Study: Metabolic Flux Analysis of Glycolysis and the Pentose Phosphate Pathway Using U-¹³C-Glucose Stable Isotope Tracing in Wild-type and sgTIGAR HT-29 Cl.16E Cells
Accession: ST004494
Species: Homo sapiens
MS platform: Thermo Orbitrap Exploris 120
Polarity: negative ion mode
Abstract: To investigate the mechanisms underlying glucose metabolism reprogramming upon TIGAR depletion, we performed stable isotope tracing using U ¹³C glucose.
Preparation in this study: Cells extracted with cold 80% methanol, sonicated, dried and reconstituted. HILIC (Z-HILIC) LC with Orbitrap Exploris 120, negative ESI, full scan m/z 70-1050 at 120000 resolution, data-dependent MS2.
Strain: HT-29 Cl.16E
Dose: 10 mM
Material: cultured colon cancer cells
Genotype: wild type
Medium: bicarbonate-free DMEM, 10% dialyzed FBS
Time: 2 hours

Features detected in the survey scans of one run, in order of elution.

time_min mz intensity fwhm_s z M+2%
3.36 136.0768 2.0e5 4 - -
3.36 229.1346 9.2e5 4 1 -
3.36 231.0235 8.6e5 3 1 -
3.36 273.1245 2.2e5 4 - -
3.36 373.0839 1.8e5 4 - -
3.36 203.0519 1.8e5 5 - -
3.37 146.0460 1.1e6 2 1 -
3.38 146.0459 1.1e6 4 1 -
3.38 119.9470 5.2e5 5 - -
3.38 448.0578 3.0e5 6 - -
3.38 92.9280 2.1e5 1 - -
3.39 121.9441 2.0e5 3 - -
3.39 260.0071 1.9e5 6 - -
3.40 116.9725 2.2e5 2 - -
3.40 371.1366 6.3e5 2 1 -
3.40 92.0345 5.1e5 2 - -
3.40 132.9002 1.9e5 1 - -
3.41 135.8948 4.3e5 1 - -
3.41 94.9251 1.2e6 1 - -
3.41 119.9470 9.7e5 2 - -
3.41 257.8192 2.8e5 2 - -
3.41 199.8050 1.9e6 2 - -
3.41 308.9376 4.5e5 1 - -
3.41 201.8020 3.8e5 2 - -
3.41 177.9031 3.1e5 1 - -
3.41 190.8592 2.2e5 1 - -
3.41 193.8156 1.8e5 1 - -
3.42 209.9490 2.0e6 1 1 12
3.42 153.8686 1.5e6 2 - -
3.42 155.8656 1.0e6 2 - -
3.42 174.8396 2.8e5 1 - -
3.42 172.8425 2.7e5 1 - -
3.42 310.9346 2.2e5 1 - -
3.42 268.8009 1.6e6 1 - -
3.42 135.8948 1.5e6 2 1 35
3.42 270.7980 1.1e6 2 - -
3.42 170.8332 9.7e5 2 - -
3.42 116.9286 9.5e5 11 - -
3.42 210.8423 5.8e5 1 - -
3.42 152.8837 5.2e5 2 - -
3.42 208.8452 5.1e5 2 - -
3.42 150.8867 5.0e5 2 - -
3.42 172.8301 4.9e5 1 - -
3.42 272.7950 4.1e5 1 - -
3.42 238.9128 2.9e5 1 - -
3.42 212.8394 2.9e5 2 - -
3.42 576.5652 2.8e5 1 - -
3.42 284.7749 2.8e5 2 - -
3.42 502.6322 2.8e5 1 - -
3.42 134.0473 2.6e5 9 - -
3.42 144.8664 2.6e5 2 - -
3.42 293.1757 2.2e5 2 - -
3.42 810.3963 2.1e5 1 - -
3.42 520.6035 2.0e5 1 - -
3.42 328.7566 1.9e5 2 - -
3.42 174.8292 1.8e5 1 - -
3.43 168.8320 1.7e6 1 - -
3.43 166.8366 1.7e6 1 - -
3.43 159.9055 1.5e6 1 - -
3.43 266.8039 1.2e6 1 - -
3.43 283.0298 1.2e6 1 - -
3.43 180.8595 1.1e6 1 - -
3.43 220.0494 9.2e5 1 - -
3.43 273.9894 9.2e5 1 - -
3.43 207.0682 8.7e5 1 - -
3.43 267.0349 8.4e5 1 - -
3.43 96.9221 8.0e5 1 - -
3.43 113.0357 7.9e5 1 - -
3.43 177.8600 7.3e5 1 - -
3.43 275.9864 7.3e5 1 - -
3.43 132.9002 7.3e5 2 - -
3.43 174.8609 6.9e5 1 - -
3.43 232.9246 6.9e5 1 - -
3.43 208.9346 6.6e5 1 - -
3.43 284.0491 6.2e5 1 - -
3.43 178.8588 5.8e5 1 - -
3.43 367.0272 5.5e5 1 - -
3.43 157.0255 5.2e5 1 - -
3.43 152.9366 4.4e5 1 - -
3.43 245.0433 4.1e5 1 - -
3.43 179.8601 3.5e5 1 - -
3.43 132.0303 3.5e5 1 - -
3.43 195.9058 3.5e5 1 - -
3.43 283.0808 3.5e5 1 - -
3.43 132.0125 3.4e5 2 - -
3.43 161.8422 3.2e5 1 - -
3.43 282.0335 3.1e5 1 - -
3.43 373.1254 3.1e5 1 - -
3.43 442.6768 3.0e5 1 - -
3.43 255.8221 2.9e5 2 - -
3.43 200.8061 2.8e5 1 - -
3.43 170.8295 2.8e5 1 - -
3.43 126.0197 2.8e5 1 - -
3.43 460.6479 2.8e5 1 - -
3.43 249.0243 2.7e5 1 - -
3.43 534.5804 2.7e5 1 - -
3.43 444.6738 2.6e5 1 - -
3.43 229.0829 2.6e5 1 - -
3.43 375.1411 2.6e5 2 - -
3.43 379.1454 2.5e5 1 - -
